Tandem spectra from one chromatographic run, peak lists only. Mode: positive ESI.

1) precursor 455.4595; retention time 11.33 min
mass = np.array([299.1876,300.1754,343.1661,344.1302])
intensity = np.array([0.16,0.04,1.00,0.22])

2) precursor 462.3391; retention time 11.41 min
mass = np.array([146.1790,227.1286,243.1676,253.1624,254.1177,255.1541,257.1293,271.1719,299.1299,317.1102,370.2253,372.1672,384.1994,390.1722,398.2542,399.2461,402.1996,408.2477,412.2430,416.2167,417.2534,426.2148,427.2074,428.2161,429.2412,430.2810,443.2384,444.2184,445.2332])
intensity = np.array([0.07,0.05,0.03,0.07,0.04,0.03,0.07,0.10,0.07,0.04,0.05,0.03,0.05,0.03,0.15,0.05,0.07,0.07,0.03,0.11,0.03,0.30,0.07,0.07,0.04,0.05,0.03,1.00,0.25])

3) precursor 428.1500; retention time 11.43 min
mass = np.array([152.0894,161.1520,168.0946,187.1582,193.8141,194.0636,196.0885,197.0629,212.0381,243.1206,253.0459,257.1523,261.1403,311.0779,314.1949,316.2872,325.1526,326.1294,338.1651,354.1619,356.1511,357.2055,366.1995,367.2318,372.0460,372.2364,382.2653,383.2570,384.2031,385.1758,392.2226,393.2825,408.1587,409.8690,410.2342,411.2408])
intensity = np.array([0.04,0.09,0.38,0.03,0.05,0.19,0.09,0.04,0.03,0.11,0.04,0.04,0.21,0.03,0.06,0.04,1.00,0.23,0.08,0.05,0.07,0.07,0.14,0.06,0.04,0.04,0.19,0.04,0.28,0.05,0.36,0.10,0.05,0.06,0.85,0.24])

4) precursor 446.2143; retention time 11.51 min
mass = np.array([161.1151,162.0825,186.1284,189.0997,215.1466,233.1216,243.1911,244.1896,246.0231,261.1086,262.1020,285.1462,370.1738,372.2209,382.2339,400.2142,410.2118,411.2445,426.2564,427.3802,428.2220,429.1707])
intensity = np.array([0.41,0.10,0.16,0.15,0.05,0.06,0.46,0.11,0.05,0.75,0.10,0.03,0.07,0.05,0.11,0.03,0.40,0.21,0.08,0.04,1.00,0.18])

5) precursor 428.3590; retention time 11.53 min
mass = np.array([126.1500,138.0358,161.1193,168.0849,169.0675,180.0608,189.1054,194.1006,195.1153,196.0693,212.1027,214.1158,215.1539,222.0133,243.1536,261.1060,262.1310,285.1241,314.1982,325.1548,326.1425,338.1872,354.3127,356.2558,372.2007,379.1628,382.2786,383.2472,384.2201,392.2160,393.2007,410.2262,411.2236])
intensity = np.array([0.03,0.06,0.18,0.91,0.07,0.03,0.07,0.40,0.03,0.12,0.09,0.06,0.05,0.03,0.13,0.30,0.07,0.04,0.04,0.22,0.07,0.07,0.03,0.09,0.03,0.03,0.22,0.08,0.06,0.29,0.06,1.00,0.22])

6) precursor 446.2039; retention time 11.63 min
mass = np.array([161.1208,186.0887,215.1776,261.0936,372.2051,400.2766,401.3224,410.2584,411.2423,426.2610,427.2920,428.2570,429.2269])
intensity = np.array([0.07,0.03,0.03,0.05,0.03,0.14,0.04,0.13,0.06,0.13,0.08,1.00,0.34])

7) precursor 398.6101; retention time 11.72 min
mass = np.array([156.1264,168.1125,200.0470,213.1854,217.1719,225.1532,234.1158,276.0901,341.1800,353.2393,370.2440,371.2809,380.2325,381.2130,382.2936])
intensity = np.array([0.08,0.06,0.18,0.15,0.07,0.04,0.04,0.05,0.04,0.04,0.14,0.07,1.00,0.19,0.08])

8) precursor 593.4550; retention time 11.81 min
mass = np.array([299.1833,325.1606,326.1685,549.2246,550.2402,551.2284,575.1718,576.1530,577.1812])
intensity = np.array([0.06,0.20,0.05,1.00,0.32,0.06,0.34,0.10,0.03])

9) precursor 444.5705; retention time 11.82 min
mass = np.array([155.0578,189.1955,217.1378,246.0700,247.1255,261.0822,266.1494,277.1326,283.1680,284.1580,285.1523,298.1154,314.1888,315.1603,342.1636,352.2169,360.2068,370.1258,371.2825,372.1369,380.2502,381.1783,382.2333,383.1971,392.1762,393.2072,398.2439,400.2347,402.2534,410.2314,411.2448,412.2265,416.2364,426.2460,427.2527,428.2176])
intensity = np.array([0.08,0.04,0.03,0.31,0.08,0.06,0.05,0.04,0.04,0.20,0.10,0.03,0.04,0.04,0.03,0.04,0.11,0.11,0.04,0.04,0.03,0.04,0.10,0.05,0.14,0.05,0.03,0.03,0.03,1.00,0.22,0.05,0.10,0.47,0.16,0.12])

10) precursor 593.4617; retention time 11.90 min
mass = np.array([299.1652,325.1671,326.1339,343.1873,549.2276,550.2300,551.2898,575.1907,576.1713])
intensity = np.array([0.05,0.29,0.06,0.04,1.00,0.32,0.06,0.37,0.13])

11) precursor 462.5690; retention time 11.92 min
mass = np.array([410.2741,411.3006,428.2563,429.2484,444.2178,445.2305])
intensity = np.array([0.11,0.04,1.00,0.25,0.17,0.04])

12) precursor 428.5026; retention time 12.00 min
mass = np.array([161.0650,168.1373,169.1007,194.1016,195.0639,196.0800,214.0128,219.1090,220.2166,233.1179,240.1598,243.1228,247.1664,248.0301,259.1593,261.1849,314.1444,327.1913,338.2002,344.2440,353.2587,354.1760,356.2289,358.2505,359.2632,372.1566,382.2890,383.3109,384.2436,392.2095,393.2299,394.2152,400.2677,410.2433,411.2429,412.2980])
intensity = np.array([0.09,0.40,0.05,0.30,0.04,0.06,0.04,0.08,0.04,0.04,0.10,0.04,0.13,0.04,0.04,0.14,0.05,0.05,0.08,0.09,0.04,0.04,0.11,0.10,0.05,0.05,0.23,0.10,0.04,0.15,0.12,0.10,0.15,1.00,0.18,0.20])

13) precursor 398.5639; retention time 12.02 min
mass = np.array([156.1394,168.0956,200.0570,201.1124,213.1739,217.1913,225.1753,231.1678,243.1416,302.2711,324.2415,355.1819,357.2237,370.2905,371.2493,380.2243,381.2323])
intensity = np.array([0.08,0.12,0.28,0.05,0.06,0.11,0.05,0.03,0.05,0.03,0.04,0.11,0.10,0.17,0.06,1.00,0.27])

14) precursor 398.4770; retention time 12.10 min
mass = np.array([156.0753,168.1096,200.0608,201.0276,213.1459,214.0790,217.1938,225.1750,324.1573,342.1902,355.2043,356.1602,357.2421,370.2802,371.2887,380.2307,381.2148])
intensity = np.array([0.05,0.10,0.26,0.04,0.05,0.10,0.07,0.03,0.05,0.03,0.09,0.03,0.07,0.19,0.05,1.00,0.21])

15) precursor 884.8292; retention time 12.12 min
mass = np.array([398.0856,469.2043,470.1390,471.0919,487.2103,581.2333,582.1759,651.2574,652.1891,669.2354,699.3248,730.3967,741.2778,795.3816,796.3685,811.4427,812.3636,813.3696,814.3367,823.3859,824.3592,839.4451,840.4232,841.4203,842.4225,848.4072,866.4302,867.4064])
intensity = np.array([0.04,0.13,0.09,0.05,0.08,0.04,0.04,0.10,0.04,0.07,0.06,0.06,0.03,0.10,0.04,0.08,0.08,1.00,0.45,0.06,0.06,0.04,0.14,0.43,0.23,0.05,0.36,0.25])

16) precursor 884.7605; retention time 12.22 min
mass = np.array([398.1903,469.1825,470.1341,487.1694,582.2269,651.2216,665.1973,669.2243,670.2847,678.2862,699.3430,730.2756,795.3839,811.4082,812.4282,813.3886,814.3475,823.3656,824.3619,840.4568,841.4074,842.3698,848.3823,849.3998,864.3642,866.3932,867.3934])
intensity = np.array([0.05,0.08,0.06,0.11,0.04,0.09,0.03,0.09,0.04,0.04,0.03,0.07,0.04,0.10,0.07,1.00,0.45,0.05,0.05,0.05,0.38,0.14,0.04,0.04,0.04,0.30,0.16])

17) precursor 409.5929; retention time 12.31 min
mass = np.array([173.1457,175.1268,187.1376,199.1048,209.1239,211.1549,212.1295,213.1083,225.1591,237.0851,241.1199,245.1443,251.2156,252.1794,253.0932,254.1091,265.0574,266.1651,267.1680,269.1624,270.1558,284.0746,285.1917,321.1276,339.1375,391.2497,392.2938])
intensity = np.array([0.04,0.04,0.06,0.07,0.03,0.64,0.11,0.05,0.05,0.04,0.03,0.04,0.11,0.05,0.04,0.03,0.03,0.05,0.11,1.00,0.20,0.03,0.07,0.04,0.03,0.21,0.04])

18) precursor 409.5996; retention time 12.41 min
mass = np.array([173.1079,183.2126,199.0972,209.2279,211.1266,212.1685,213.0961,214.0957,215.1001,225.1555,227.1115,235.1173,237.1294,241.0912,245.1391,251.1562,253.1168,254.1615,265.1583,267.1265,269.1751,270.1133,283.1235,285.1142,309.1306,321.1833,325.2444,339.2950,381.2461,391.2545,392.2042])
intensity = np.array([0.04,0.03,0.07,0.03,0.74,0.09,0.05,0.03,0.04,0.04,0.04,0.04,0.03,0.04,0.05,0.10,0.05,0.05,0.07,0.08,1.00,0.08,0.03,0.06,0.07,0.06,0.03,0.03,0.04,0.28,0.21])

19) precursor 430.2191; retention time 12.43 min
mass = np.array([214.1046,358.2248,394.2867,395.2592,412.2507,413.2218])
intensity = np.array([0.04,0.05,0.16,0.05,1.00,0.31])

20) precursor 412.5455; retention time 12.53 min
mass = np.array([170.1106,182.1281,213.1648,214.0974,215.0872,217.2179,225.1250,243.1272,324.1823,355.1798,356.2192,371.2758,384.2379,385.2731,394.2440,395.2603])
intensity = np.array([0.08,0.11,0.05,0.36,0.03,0.09,0.04,0.05,0.07,0.14,0.05,0.08,0.18,0.05,1.00,0.19])

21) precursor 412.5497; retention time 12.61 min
mass = np.array([170.1100,182.1302,196.1487,213.1740,214.1044,215.1068,217.1836,225.1349,243.1276,324.1669,355.2274,356.2470,371.2595,384.2741,385.2854,394.2469,395.2697])
intensity = np.array([0.07,0.15,0.03,0.06,0.35,0.05,0.06,0.05,0.05,0.05,0.18,0.04,0.05,0.17,0.03,1.00,0.24])

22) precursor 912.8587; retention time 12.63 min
mass = np.array([412.1012,483.2073,484.1760,485.2200,501.1647,502.1393,596.2029,609.1891,650.1613,653.2388,679.2770,680.1766,695.3152,697.2825,698.2678,706.3173,713.3205,744.3356,769.3676,823.3984,824.3528,838.4764,839.4598,840.5223,841.4131,842.3900,851.3892,852.4431,868.4990,869.4341,870.4202,876.4462,893.3832,894.4371,895.4385])
intensity = np.array([0.05,0.13,0.07,0.03,0.08,0.03,0.04,0.05,0.03,0.04,0.11,0.06,0.03,0.13,0.05,0.04,0.04,0.06,0.05,0.07,0.04,0.03,0.08,0.07,1.00,0.49,0.05,0.03,0.07,0.30,0.20,0.04,0.04,0.27,0.18])

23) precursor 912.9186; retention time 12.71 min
mass = np.array([412.1479,483.1915,484.2172,485.2662,501.1747,502.1877,596.2010,609.2788,679.2535,680.2360,697.2526,698.2561,706.3978,713.3683,744.3712,823.3953,824.4195,839.4138,840.5623,841.4413,842.3814,851.3660,852.4360,867.4608,868.4915,869.4257,870.4485,884.4926,892.5013,893.4747,894.4297,895.4203])
intensity = np.array([0.05,0.11,0.08,0.03,0.17,0.03,0.05,0.03,0.15,0.04,0.12,0.03,0.05,0.06,0.07,0.08,0.05,0.08,0.06,1.00,0.61,0.05,0.03,0.03,0.15,0.51,0.24,0.03,0.04,0.03,0.32,0.17])

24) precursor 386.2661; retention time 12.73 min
mass = np.array([170.0900,191.1835,196.0711,214.0728,224.1373,358.2000,368.2225,369.2066])
intensity = np.array([0.17,0.04,0.09,0.06,0.06,0.09,1.00,0.15])

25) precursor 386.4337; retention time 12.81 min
mass = np.array([170.1152,191.1879,196.1055,214.0280,358.2953,368.2506,369.2496])
intensity = np.array([0.18,0.04,0.12,0.05,0.06,1.00,0.06])

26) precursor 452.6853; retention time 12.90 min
mass = np.array([184.1502,236.1134,239.0833,257.1520,312.3718,313.3568,380.2133,407.2996,408.2168,409.1321,433.2487,434.2408,435.2536,436.2935])
intensity = np.array([0.06,0.17,0.04,0.07,1.00,0.25,0.09,0.04,0.13,0.04,0.06,0.74,0.46,0.12])

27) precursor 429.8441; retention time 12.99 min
mass = np.array([168.1403,194.1368,214.0655,261.1096,316.2393,382.2745,392.2418,394.2581,395.1974,410.2507,411.2891,412.2686,413.2421])
intensity = np.array([0.14,0.10,0.04,0.06,0.03,0.03,0.04,0.10,0.03,0.21,0.06,1.00,0.27])

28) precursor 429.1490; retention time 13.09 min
mass = np.array([168.1179,194.1089,214.1125,261.1547,356.2532,382.2657,384.2705,392.2533,394.2552,410.2831,411.3063,412.2822])
intensity = np.array([0.20,0.17,0.05,0.04,0.03,0.06,0.05,0.06,0.19,0.36,0.10,1.00])

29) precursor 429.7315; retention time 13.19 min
mass = np.array([168.1222,194.0749,214.0673,261.1104,316.2667,358.2049,382.2820,392.2669,394.2436,410.2559,411.3222,412.2596,413.2932])
intensity = np.array([0.10,0.07,0.04,0.03,0.03,0.04,0.04,0.06,0.13,0.22,0.07,1.00,0.22])

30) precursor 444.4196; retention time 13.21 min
mass = np.array([161.1484,259.1814,261.1429,288.1331,311.1828,314.2231,316.2122,318.1670,329.1508,342.2016,360.1754,361.1764,426.2028])
intensity = np.array([0.12,0.03,0.23,0.04,0.03,0.03,0.09,0.04,0.08,0.11,1.00,0.19,0.04])

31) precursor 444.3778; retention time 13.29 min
mass = np.array([161.1482,184.1461,189.1366,210.0774,231.2216,261.1599,285.1567,311.0860,314.2380,316.1924,317.2031,318.0878,329.1514,342.1906,360.1480,361.2020,426.2080])
intensity = np.array([0.11,0.05,0.04,0.04,0.03,0.23,0.04,0.07,0.04,0.12,0.06,0.03,0.06,0.14,1.00,0.20,0.09])

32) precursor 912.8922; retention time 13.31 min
mass = np.array([412.2287,483.1863,484.1597,501.1930,609.2316,650.1326,653.3063,679.2160,680.2858,694.3264,697.3132,698.2908,713.3373,744.3192,745.2913,769.2897,823.3444,824.3746,839.3823,840.5101,841.4241,842.4080,851.3768,852.3495,867.4083,868.5317,869.4537,870.4084,876.3740,892.4659,894.3950,895.4071])
intensity = np.array([0.03,0.11,0.09,0.11,0.04,0.03,0.03,0.15,0.03,0.03,0.06,0.04,0.03,0.08,0.04,0.03,0.07,0.06,0.06,0.03,1.00,0.44,0.09,0.03,0.05,0.09,0.37,0.18,0.04,0.03,0.32,0.17])

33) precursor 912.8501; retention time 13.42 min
mass = np.array([483.1755,484.2112,501.1921,502.1079,596.2582,609.2285,679.1942,680.1832,694.3217,697.2164,698.2434,706.1897,744.3439,769.3409,823.4691,824.3834,839.4373,840.4960,841.4131,842.3873,851.4035,852.4901,867.4328,868.4788,869.4318,870.4038,876.4046,894.4648,895.3730])
intensity = np.array([0.10,0.08,0.08,0.03,0.03,0.05,0.09,0.03,0.04,0.11,0.08,0.04,0.09,0.03,0.11,0.03,0.06,0.07,1.00,0.42,0.06,0.03,0.04,0.11,0.39,0.18,0.06,0.30,0.08])

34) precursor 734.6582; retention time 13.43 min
mass = np.array([273.0531,291.0833,325.1539,326.2059,331.1191,338.2125,351.1965,356.2326,357.0840,369.1325,370.1524,375.1274,376.1370,382.1644,383.2001,388.0248,400.1743,401.1710,422.2414,423.2699,466.2013,467.2112,468.2091,575.1915,593.1757,619.1208,620.1550,637.0644,690.2933,691.2151,714.5161,716.2288,717.1589,718.2761])
intensity = np.array([0.19,0.04,0.77,0.31,0.13,0.05,0.09,0.09,0.16,0.66,0.18,0.48,0.07,0.47,0.11,0.03,0.12,0.03,0.34,0.06,1.00,0.16,0.04,0.15,0.08,0.51,0.19,0.11,0.20,0.03,0.03,0.11,0.04,0.03])

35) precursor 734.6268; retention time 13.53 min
mass = np.array([273.0699,325.1446,326.2011,332.1361,351.2093,356.1871,357.1259,369.1286,370.1401,375.1259,376.1557,378.2845,382.1725,383.1554,400.2329,422.2258,423.2836,432.1635,435.1903,466.2008,467.2083,531.2960,547.3365,561.3932,593.1422,619.1495,620.2123,629.3495,636.9999,690.2845,691.2290,715.1832,715.5717,716.3796,717.3055,718.2246])
intensity = np.array([0.12,0.70,0.11,0.07,0.06,0.14,0.18,0.52,0.11,0.40,0.07,0.09,0.38,0.09,0.07,0.22,0.09,0.07,0.09,1.00,0.32,0.06,0.18,0.10,0.08,0.28,0.20,0.07,0.09,0.59,0.22,0.11,0.08,0.42,0.21,0.07])

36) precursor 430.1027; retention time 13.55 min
mass = np.array([214.1075,358.2213,394.2706,395.2619,410.2933,412.2802,413.2354])
intensity = np.array([0.04,0.04,0.13,0.04,0.08,1.00,0.28])

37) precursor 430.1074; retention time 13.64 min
mass = np.array([214.1111,316.2325,358.2330,394.2541,395.2653,410.3208,412.2522,413.2321])
intensity = np.array([0.04,0.05,0.04,0.12,0.04,0.05,1.00,0.31])

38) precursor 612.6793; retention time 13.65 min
mass = np.array([307.2945,309.1309,313.1938,357.2002,371.2295,372.1810,595.3690,596.3588,597.2335])
intensity = np.array([0.04,0.03,0.05,0.07,0.10,0.03,1.00,0.20,0.03])

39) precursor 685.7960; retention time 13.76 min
mass = np.array([319.2123,320.2248,321.1758,329.1176,333.1846,334.1647,335.2091,347.1712,349.1999,375.2263,376.3209,377.2035,389.2319,390.2230,391.2326,419.2409,422.1843,429.0994,430.0598,476.6826,515.3295,528.2980,543.2479,547.2924,597.2572,598.4094,601.0535,648.3510,649.3841,658.4152,666.3315,666.4807,667.3873,668.1251,668.3499,669.3249])
intensity = np.array([0.73,0.24,0.04,0.05,0.70,0.17,0.11,0.05,0.05,1.00,0.13,0.07,0.96,0.09,0.05,0.05,0.06,0.06,0.06,0.04,0.11,0.04,0.11,0.07,0.05,0.05,0.05,0.06,0.06,0.08,0.16,0.09,0.15,0.10,0.09,0.09])

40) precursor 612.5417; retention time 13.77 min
mass = np.array([212.9001,255.2323,256.2350,283.2620,284.2972,307.2545,308.2432,311.2135,313.0167,315.0462,316.1019,317.0551,355.0185,356.0125,356.9886,359.0836,371.1514,415.2047,426.1230,427.1416,439.2619,450.2079,474.2962,486.1107,551.3185,552.5118,555.3763,567.3462,577.3306,581.3553,592.4927,593.4109,594.3086,595.3751,596.2731,597.3179])
intensity = np.array([0.05,0.29,0.05,0.33,0.12,0.18,0.08,0.06,0.11,0.07,0.05,0.06,0.22,0.17,0.13,0.13,0.22,0.22,0.08,0.09,0.10,0.06,0.06,0.05,0.07,0.05,0.09,0.05,0.15,0.06,0.07,0.19,0.17,1.00,0.26,0.06])

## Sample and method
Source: Fungi
MS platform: amaZon X
Preparation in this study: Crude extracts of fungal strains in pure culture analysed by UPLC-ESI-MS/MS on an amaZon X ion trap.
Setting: root endosphere isolate
Method: UPLC-ESI-MS/MS, amaZon X
Material: crude extract of pure fungal culture
Project: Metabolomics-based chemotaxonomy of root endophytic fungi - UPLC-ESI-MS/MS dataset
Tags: Endophytes, Fungi
